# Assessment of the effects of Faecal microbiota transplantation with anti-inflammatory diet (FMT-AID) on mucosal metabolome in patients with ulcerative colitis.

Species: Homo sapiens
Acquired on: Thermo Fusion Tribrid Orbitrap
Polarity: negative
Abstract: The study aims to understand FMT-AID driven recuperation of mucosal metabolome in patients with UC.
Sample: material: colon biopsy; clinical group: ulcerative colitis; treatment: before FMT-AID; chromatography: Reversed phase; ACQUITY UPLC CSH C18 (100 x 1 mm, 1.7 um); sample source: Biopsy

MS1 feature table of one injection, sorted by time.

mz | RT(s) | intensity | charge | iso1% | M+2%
194.0406 | 411 | 1.2e4 | - | - | -
194.0752 | 411 | 1.1e4 | - | - | -
381.2146 | 411 | 6.4e3 | - | - | -
360.9709 | 411 | 5.7e3 | - | - | -
259.1301 | 413 | 4.9e4 | - | - | -
173.0091 | 413 | 1.2e4 | - | - | -
136.8916 | 413 | 1.2e4 | - | - | -
218.0494 | 413 | 1.2e4 | - | - | -
401.2044 | 413 | 1.2e4 | - | - | -
565.2761 | 413 | 8.7e3 | - | - | -
240.0515 | 413 | 7.7e3 | - | - | -
246.9365 | 413 | 6.2e3 | - | - | -
333.1129 | 415 | 2.0e4 | - | - | -
196.0501 | 415 | 1.8e4 | - | - | -
543.2788 | 415 | 1.5e4 | - | - | -
630.3111 | 415 | 1.4e4 | - | - | -
316.5318 | 415 | 1.3e4 | - | - | -
90.9971 | 415 | 1.1e4 | - | - | -
463.1838 | 415 | 1.1e4 | - | - | -
133.0141 | 415 | 9.4e3 | - | - | -
529.2994 | 415 | 7.6e3 | - | - | -
143.9353 | 415 | 6.9e3 | - | - | -
140.0117 | 415 | 6.2e3 | - | - | -
575.3052 | 417 | 1.3e4 | - | - | -
406.1357 | 417 | 1.3e4 | - | - | -
344.1829 | 417 | 1.2e4 | - | - | -
215.0926 | 417 | 1.0e4 | - | - | -
203.0925 | 417 | 9.0e3 | - | - | -
237.9304 | 417 | 7.1e3 | - | - | -
132.0123 | 417 | 6.9e3 | - | - | -
174.9605 | 418 | 8.6e3 | - | - | -
226.9276 | 418 | 6.4e3 | - | - | -
727.2702 | 420 | 2.5e4 | - | - | -
433.1731 | 420 | 2.5e4 | - | - | -
316.1880 | 420 | 1.9e4 | - | - | -
154.0145 | 420 | 1.7e4 | - | - | -
270.9710 | 420 | 8.3e3 | - | - | -
150.9819 | 420 | 7.6e3 | - | - | -
184.9503 | 420 | 7.4e3 | - | - | -
369.1781 | 420 | 7.1e3 | - | - | -
458.8620 | 420 | 6.3e3 | - | - | -
176.0352 | 420 | 5.9e3 | - | - | -
208.9346 | 420 | 5.7e3 | - | - | -
118.0508 | 420 | 5.1e3 | - | - | -
661.8711 | 422 | 6.2e4 | 2 | 67 | -
394.1622 | 422 | 5.5e4 | 1 | 19 | -
510.2572 | 422 | 1.7e4 | - | - | -
196.9851 | 422 | 1.4e4 | - | - | -
515.2837 | 422 | 9.7e3 | - | - | -
139.0035 | 422 | 9.4e3 | - | - | -
170.0822 | 422 | 7.1e3 | - | - | -
218.9635 | 422 | 6.6e3 | - | - | -
172.0615 | 422 | 6.3e3 | - | - | -
205.0870 | 422 | 5.8e3 | - | - | -
159.8938 | 422 | 5.8e3 | - | - | -
363.1200 | 424 | 5.8e4 | - | - | -
784.4946 | 424 | 3.3e4 | 1 | 41 | -
555.2789 | 424 | 2.8e4 | - | - | -
614.3524 | 424 | 2.1e4 | - | - | -
183.0299 | 424 | 2.1e4 | - | - | -
358.1986 | 424 | 2.0e4 | - | - | -
228.9603 | 424 | 1.7e4 | - | - | -
356.1465 | 424 | 1.5e4 | - | - | -
271.9294 | 424 | 1.1e4 | - | - | -
232.9446 | 424 | 6.5e3 | - | - | -
194.9898 | 424 | 6.4e3 | - | - | -
347.0402 | 424 | 6.1e3 | - | - | -
90.9082 | 424 | 6.0e3 | - | - | -
170.9861 | 424 | 5.9e3 | - | - | -
151.0400 | 425 | 3.2e4 | - | - | -
912.5532 | 425 | 1.5e4 | - | - | -
190.0509 | 425 | 1.5e4 | - | - | -
547.2892 | 425 | 1.5e4 | - | - | -
155.0713 | 425 | 1.1e4 | - | - | -
330.2036 | 425 | 9.6e3 | - | - | -
325.5373 | 425 | 7.9e3 | - | - | -
252.9036 | 425 | 7.6e3 | - | - | -
153.0031 | 425 | 6.7e3 | - | - | -
184.9930 | 425 | 6.3e3 | - | - | -
615.3473 | 427 | 7.2e4 | 1 | 33 | -
309.1070 | 427 | 1.8e4 | - | - | -
544.2779 | 427 | 1.6e4 | - | - | -
233.0068 | 427 | 1.6e4 | - | - | -
324.5294 | 427 | 1.4e4 | - | - | -
105.0172 | 427 | 1.1e4 | - | - | -
277.8769 | 427 | 6.4e3 | - | - | -
109.0293 | 427 | 6.3e3 | - | - | -
731.8328 | 429 | 3.3e4 | 2 | 72 | -
602.3160 | 429 | 3.0e4 | - | - | -
401.2408 | 429 | 2.8e4 | - | - | -
404.0979 | 429 | 2.3e4 | - | - | -
209.0456 | 429 | 7.0e3 | - | - | -
586.2518 | 431 | 6.0e4 | 2 | 61 | -
421.1368 | 431 | 2.8e4 | - | - | -
193.0142 | 431 | 1.5e4 | - | - | -
170.0458 | 431 | 1.4e4 | - | - | -
432.1925 | 431 | 1.4e4 | - | - | -
336.8908 | 431 | 6.6e3 | - | - | -
285.1709 | 432 | 7.3e4 | 1 | 17 | -
509.2255 | 432 | 2.1e4 | - | - | -
257.1032 | 432 | 1.4e4 | - | - | -
349.9068 | 432 | 1.2e4 | - | - | -
85.0293 | 432 | 7.6e3 | - | - | -
202.9610 | 432 | 7.2e3 | - | - | -
198.0408 | 432 | 6.0e3 | - | - | -
373.2095 | 434 | 7.0e4 | - | - | -
401.2044 | 434 | 2.6e4 | - | - | -
145.0505 | 434 | 2.4e4 | - | - | -
560.2576 | 434 | 1.8e4 | - | - | -
199.0588 | 434 | 1.8e4 | - | - | -
243.1351 | 434 | 1.6e4 | - | - | -
327.8594 | 434 | 6.0e3 | - | - | -
91.0991 | 434 | 6.0e3 | - | - | -
735.3796 | 436 | 5.8e4 | 2 | 84 | -
504.2289 | 436 | 2.5e4 | - | - | -
583.3101 | 436 | 1.9e4 | - | - | -
293.1145 | 436 | 1.3e4 | - | - | -
228.9968 | 436 | 1.2e4 | - | - | -
115.9217 | 436 | 7.3e3 | - | - | -
244.0828 | 436 | 6.8e3 | - | - | -
127.0035 | 436 | 6.5e3 | - | - | -
495.2099 | 438 | 7.0e4 | 1 | 21 | -
528.2290 | 438 | 6.4e4 | - | - | -
144.0454 | 438 | 5.2e4 | - | - | -
502.2522 | 438 | 3.7e4 | - | - | -
636.3366 | 438 | 1.5e4 | - | - | -
211.9181 | 438 | 1.2e4 | - | - | -
466.0751 | 438 | 9.7e3 | - | - | -
523.2371 | 438 | 9.3e3 | - | - | -
208.0544 | 438 | 8.6e3 | - | - | -
88.0120 | 438 | 7.8e3 | - | - | -
330.8993 | 438 | 7.5e3 | - | - | -
258.9602 | 438 | 6.5e3 | - | - | -
746.3374 | 440 | 5.0e4 | 1 | 44 | -
196.9851 | 440 | 1.8e4 | - | - | -
118.9326 | 440 | 1.4e4 | - | - | -
602.2221 | 440 | 1.2e4 | - | - | -
448.1463 | 440 | 1.1e4 | - | - | -
659.2544 | 440 | 8.6e3 | - | - | -
145.9416 | 440 | 7.2e3 | - | - | -
162.9338 | 440 | 7.1e3 | - | - | -
696.3578 | 441 | 4.5e4 | 1 | 44 | -
91.0128 | 441 | 4.2e4 | - | - | -
186.0771 | 441 | 2.5e4 | - | - | -
112.9990 | 441 | 2.0e4 | - | - | -
130.0589 | 441 | 1.5e4 | - | - | -
784.1504 | 441 | 9.5e3 | - | - | -
305.0182 | 441 | 9.3e3 | - | - | -
764.3953 | 441 | 8.5e3 | - | - | -
160.8926 | 441 | 6.8e3 | - | - | -
237.0617 | 441 | 6.3e3 | - | - | -
68.9955 | 441 | 5.6e3 | - | - | -
837.3645 | 443 | 3.4e4 | - | - | -
202.9964 | 443 | 2.6e4 | - | - | -
283.0825 | 443 | 2.5e4 | - | - | -
444.2467 | 443 | 1.1e4 | - | - | -
287.9734 | 443 | 8.1e3 | - | - | -
130.9288 | 443 | 7.9e3 | - | - | -
159.9793 | 443 | 7.0e3 | - | - | -
131.9945 | 443 | 5.6e3 | - | - | -
922.4652 | 445 | 4.6e4 | 1 | 39 | -
391.1989 | 445 | 4.1e4 | - | - | -
175.9845 | 445 | 3.5e4 | - | - | -
436.1728 | 445 | 3.1e4 | - | - | -
865.4435 | 445 | 2.2e4 | - | - | -
203.0925 | 445 | 2.0e4 | - | - | -
783.3908 | 445 | 1.8e4 | - | - | -
270.9831 | 445 | 1.1e4 | - | - | -
116.9308 | 445 | 9.9e3 | - | - | -
659.3049 | 445 | 9.1e3 | - | - | -
439.0683 | 445 | 8.8e3 | - | - | -
415.2201 | 445 | 6.2e3 | - | - | -
240.0337 | 445 | 5.8e3 | - | - | -
845.8873 | 447 | 5.7e4 | 2 | 88 | -
91.0128 | 447 | 4.6e4 | - | - | -
90.9947 | 447 | 1.9e4 | - | - | -
306.9377 | 447 | 1.6e4 | - | - | -
537.1843 | 447 | 1.2e4 | - | - | -
392.1652 | 447 | 1.1e4 | - | - | -
221.0103 | 447 | 1.0e4 | - | - | -
73.0293 | 447 | 6.9e3 | - | - | -
383.2303 | 448 | 1.3e4 | - | - | -
174.0560 | 448 | 7.4e3 | - | - | -
132.9483 | 448 | 7.3e3 | - | - | -
843.4953 | 450 | 5.1e4 | 1 | 39 | -
725.4322 | 450 | 2.5e4 | - | - | -
369.8610 | 450 | 7.1e3 | - | - | -
174.9307 | 450 | 5.8e3 | - | - | -
275.1039 | 452 | 5.1e4 | - | - | -
473.2255 | 452 | 3.5e4 | - | - | -
458.2623 | 452 | 2.0e4 | - | - | -
357.2145 | 452 | 1.3e4 | - | - | -
206.0459 | 452 | 9.5e3 | - | - | -
240.0515 | 452 | 9.4e3 | - | - | -
276.0490 | 452 | 9.2e3 | - | - | -
812.4641 | 452 | 8.9e3 | - | - | -
115.0035 | 452 | 5.7e3 | - | - | -
319.0956 | 454 | 4.1e4 | - | - | -
543.2787 | 454 | 3.0e4 | - | - | -
241.1083 | 454 | 2.0e4 | - | - | -
314.1149 | 454 | 1.8e4 | - | - | -
321.0935 | 454 | 1.6e4 | - | - | -
112.9990 | 454 | 1.5e4 | - | - | -
346.1145 | 454 | 1.4e4 | - | - | -
300.1930 | 454 | 1.3e4 | - | - | -
330.2037 | 454 | 1.1e4 | - | - | -
299.9244 | 454 | 1.0e4 | - | - | -
113.0606 | 454 | 9.9e3 | - | - | -
147.0450 | 454 | 6.6e3 | - | - | -
95.0249 | 454 | 5.8e3 | - | - | -
91.0990 | 454 | 5.7e3 | - | - | -
112.0038 | 454 | 5.1e3 | - | - | -
165.0556 | 456 | 9.1e4 | 1 | 10 | -
224.0565 | 456 | 7.3e4 | - | - | -
230.9559 | 456 | 6.3e4 | - | - | -
247.1188 | 456 | 4.4e4 | - | - | -
514.2995 | 456 | 3.0e4 | - | - | -
558.2937 | 456 | 9.0e3 | - | - | -
314.2088 | 456 | 8.9e3 | - | - | -
330.9210 | 456 | 8.7e3 | - | - | -
324.0040 | 456 | 8.6e3 | - | - | -
330.0209 | 456 | 8.4e3 | - | - | -
172.9579 | 456 | 8.3e3 | - | - | -
582.8811 | 456 | 6.0e3 | - | - | -
545.2734 | 457 | 4.6e4 | - | - | -
209.0456 | 457 | 3.7e4 | - | - | -
181.9917 | 457 | 2.9e4 | - | - | -
280.9384 | 457 | 2.3e4 | - | - | -
498.2572 | 457 | 1.7e4 | - | - | -
231.0776 | 457 | 8.8e3 | - | - | -
576.8642 | 457 | 8.4e3 | - | - | -
221.0819 | 457 | 7.0e3 | - | - | -
293.9713 | 457 | 6.5e3 | - | - | -
286.9699 | 457 | 6.1e3 | - | - | -
91.2350 | 457 | 6.0e3 | - | - | -
307.0726 | 459 | 5.0e4 | - | - | -
204.0666 | 459 | 3.6e4 | - | - | -
689.3157 | 459 | 2.8e4 | 1 | 67 | -
283.1552 | 459 | 2.5e4 | - | - | -
616.3317 | 459 | 2.2e4 | - | - | -
245.1032 | 459 | 1.5e4 | - | - | -
148.9389 | 459 | 9.8e3 | - | - | -
238.0722 | 459 | 9.6e3 | - | - | -
196.0501 | 459 | 7.2e3 | - | - | -
132.0123 | 459 | 6.2e3 | - | - | -
213.1133 | 459 | 6.0e3 | - | - | -
674.3734 | 461 | 9.0e4 | 1 | 36 | -
283.1189 | 461 | 6.9e4 | 1 | 16 | -
243.1239 | 461 | 2.3e4 | - | - | -
204.9566 | 461 | 2.0e4 | - | - | -
158.9409 | 461 | 5.1e3 | - | - | -
348.1931 | 463 | 2.8e4 | - | - | -
781.8499 | 463 | 2.0e4 | - | - | -
206.0823 | 463 | 1.9e4 | - | - | -
431.2302 | 463 | 1.0e4 | - | - | -
195.9891 | 463 | 5.3e3 | - | - | -
247.0825 | 464 | 3.6e4 | - | - | -
157.0505 | 464 | 3.3e4 | - | - | -
358.1986 | 464 | 1.9e4 | - | - | -
251.0927 | 464 | 1.8e4 | - | - | -
699.3690 | 464 | 1.8e4 | - | - | -
438.9790 | 464 | 1.5e4 | - | - | -
247.0225 | 464 | 1.5e4 | - | - | -
184.0979 | 464 | 1.1e4 | - | - | -
236.9297 | 464 | 8.5e3 | - | - | -
117.9248 | 464 | 7.8e3 | - | - | -
137.0355 | 464 | 5.9e3 | - | - | -
187.0975 | 466 | 5.1e4 | - | - | -
338.1724 | 466 | 3.6e4 | - | - | -
441.2357 | 466 | 3.2e4 | 1 | 23 | -
112.9989 | 466 | 2.0e4 | - | - | -
384.9356 | 466 | 1.9e4 | - | - | -
135.0450 | 466 | 1.6e4 | - | - | -
558.3147 | 466 | 1.5e4 | - | - | -
284.0791 | 466 | 1.5e4 | - | - | -
573.2894 | 466 | 1.3e4 | - | - | -
372.2143 | 466 | 1.3e4 | - | - | -
544.2797 | 466 | 1.1e4 | - | - | -
276.1278 | 466 | 1.1e4 | - | - | -
391.1988 | 466 | 9.7e3 | - | - | -
237.0617 | 466 | 7.4e3 | - | - | -
160.0403 | 466 | 7.1e3 | - | - | -
115.0035 | 466 | 6.1e3 | - | - | -
195.0641 | 468 | 2.3e4 | - | - | -
130.9288 | 468 | 1.2e4 | - | - | -
164.0716 | 468 | 1.1e4 | - | - | -
359.1350 | 468 | 1.0e4 | - | - | -
139.0399 | 468 | 7.7e3 | - | - | -
138.9800 | 468 | 7.6e3 | - | - | -
415.2200 | 468 | 6.8e3 | - | - | -
159.9792 | 468 | 5.6e3 | - | - | -
138.0195 | 470 | 9.2e4 | - | - | -
528.7108 | 470 | 4.7e4 | 2 | 46 | -
90.9939 | 470 | 4.5e4 | - | - | -
471.1863 | 470 | 4.0e4 | - | - | -
189.0768 | 470 | 2.2e4 | - | - | -
364.1881 | 470 | 1.9e4 | - | - | -
164.0352 | 470 | 1.7e4 | - | - | -
229.1446 | 470 | 1.5e4 | - | - | -
332.1003 | 470 | 1.3e4 | - | - | -
177.0556 | 470 | 7.9e3 | - | - | -
895.5269 | 472 | 5.7e4 | - | - | -
501.2681 | 472 | 5.5e4 | - | - | -
387.2251 | 472 | 3.0e4 | - | - | -
334.1874 | 472 | 2.5e4 | - | - | -
397.2459 | 472 | 2.3e4 | - | - | -
345.1556 | 472 | 1.8e4 | - | - | -
374.2086 | 472 | 1.6e4 | - | - | -
188.9864 | 472 | 1.6e4 | - | - | -
196.0252 | 472 | 1.1e4 | - | - | -
115.9224 | 472 | 9.0e3 | - | - | -
340.1880 | 473 | 2.4e4 | - | - | -
407.0071 | 473 | 2.0e4 | - | - | -
301.1295 | 473 | 1.9e4 | - | - | -
157.0869 | 473 | 1.6e4 | - | - | -
461.2051 | 473 | 9.9e3 | - | - | -
174.9605 | 473 | 8.1e3 | - | - | -
218.9635 | 473 | 7.7e3 | - | - | -
247.0647 | 473 | 7.5e3 | - | - | -
247.1188 | 475 | 4.2e4 | - | - | -
91.0130 | 475 | 4.1e4 | - | - | -
443.2877 | 475 | 4.1e4 | - | - | -
458.1936 | 475 | 2.4e4 | - | - | -
396.8913 | 475 | 1.3e4 | - | - | -
615.7373 | 475 | 1.1e4 | - | - | -
306.9193 | 475 | 9.1e3 | - | - | -
100.9258 | 475 | 8.7e3 | - | - | -
200.9864 | 475 | 7.6e3 | - | - | -
225.0170 | 475 | 6.6e3 | - | - | -
232.9319 | 475 | 6.6e3 | - | - | -
174.9813 | 475 | 5.9e3 | - | - | -
162.0488 | 475 | 5.6e3 | - | - | -
163.0400 | 477 | 3.4e4 | - | - | -
155.0712 | 477 | 1.7e4 | - | - | -
266.5380 | 477 | 1.3e4 | - | - | -
89.0258 | 477 | 1.1e4 | - | - | -
114.0559 | 477 | 8.4e3 | - | - | -
240.0569 | 477 | 7.7e3 | - | - | -
270.9709 | 477 | 7.5e3 | - | - | -
454.2672 | 477 | 7.1e3 | - | - | -
723.3328 | 479 | 3.7e4 | - | - | -
229.1083 | 479 | 1.5e4 | - | - | -
485.1531 | 479 | 1.3e4 | - | - | -
514.2343 | 479 | 9.8e3 | - | - | -
285.0982 | 479 | 9.7e3 | - | - | -
192.9934 | 479 | 8.2e3 | - | - | -
174.9871 | 479 | 7.8e3 | - | - | -
142.9288 | 479 | 6.5e3 | - | - | -
502.2522 | 480 | 5.0e4 | 1 | 15 | -
127.0763 | 480 | 4.3e4 | - | - | -
322.1145 | 480 | 3.2e4 | - | - | -
90.9948 | 480 | 2.9e4 | - | - | -
175.0975 | 480 | 1.5e4 | - | - | -
202.0722 | 480 | 8.6e3 | - | - | -
239.1290 | 480 | 7.6e3 | - | - | -
268.0420 | 480 | 7.4e3 | - | - | -
223.0976 | 480 | 6.1e3 | - | - | -
394.8912 | 480 | 6.0e3 | - | - | -
91.0126 | 482 | 4.4e4 | - | - | -
258.0985 | 482 | 2.2e4 | - | - | -
239.0537 | 482 | 1.8e4 | - | - | -
299.9193 | 482 | 1.1e4 | - | - | -
390.8745 | 482 | 9.2e3 | - | - | -
259.0102 | 482 | 8.6e3 | - | - | -
313.0469 | 482 | 8.4e3 | - | - | -
229.0120 | 482 | 6.1e3 | - | - | -
90.9082 | 482 | 5.5e3 | - | - | -
227.0926 | 484 | 7.9e4 | - | - | -
269.1033 | 484 | 2.6e4 | - | - | -
168.0302 | 484 | 2.5e4 | - | - | -
375.1663 | 484 | 1.5e4 | - | - | -
254.9391 | 484 | 1.4e4 | - | - | -
167.0349 | 484 | 1.1e4 | - | - | -
691.2586 | 484 | 1.0e4 | - | - | -
181.0142 | 484 | 8.3e3 | - | - | -
252.0387 | 484 | 6.4e3 | - | - | -
298.0699 | 484 | 6.2e3 | - | - | -
275.1142 | 484 | 5.2e3 | - | - | -
90.9940 | 486 | 5.0e4 | - | - | -
217.1082 | 486 | 3.7e4 | - | - | -
809.4422 | 486 | 3.5e4 | 1 | 45 | -
364.1251 | 486 | 3.2e4 | - | - | -
468.2466 | 486 | 2.8e4 | - | - | -
514.2885 | 486 | 2.6e4 | - | - | -
385.1617 | 486 | 1.9e4 | - | - | -
237.0770 | 486 | 1.3e4 | - | - | -
368.8898 | 486 | 8.4e3 | - | - | -
116.9146 | 486 | 8.2e3 | - | - | -
89.0338 | 486 | 7.7e3 | - | - | -
138.9801 | 486 | 7.5e3 | - | - | -
174.9308 | 486 | 5.8e3 | - | - | -
100.9223 | 486 | 5.6e3 | - | - | -
685.3531 | 488 | 3.1e4 | - | - | -
112.9990 | 488 | 1.8e4 | - | - | -
392.1830 | 488 | 1.4e4 | - | - | -
222.9503 | 488 | 9.5e3 | - | - | -
179.0713 | 488 | 8.4e3 | - | - | -
330.8994 | 488 | 7.4e3 | - | - | -
360.1302 | 489 | 7.1e4 | 1 | 13 | -
659.7863 | 489 | 5.9e4 | 2 | 69 | -
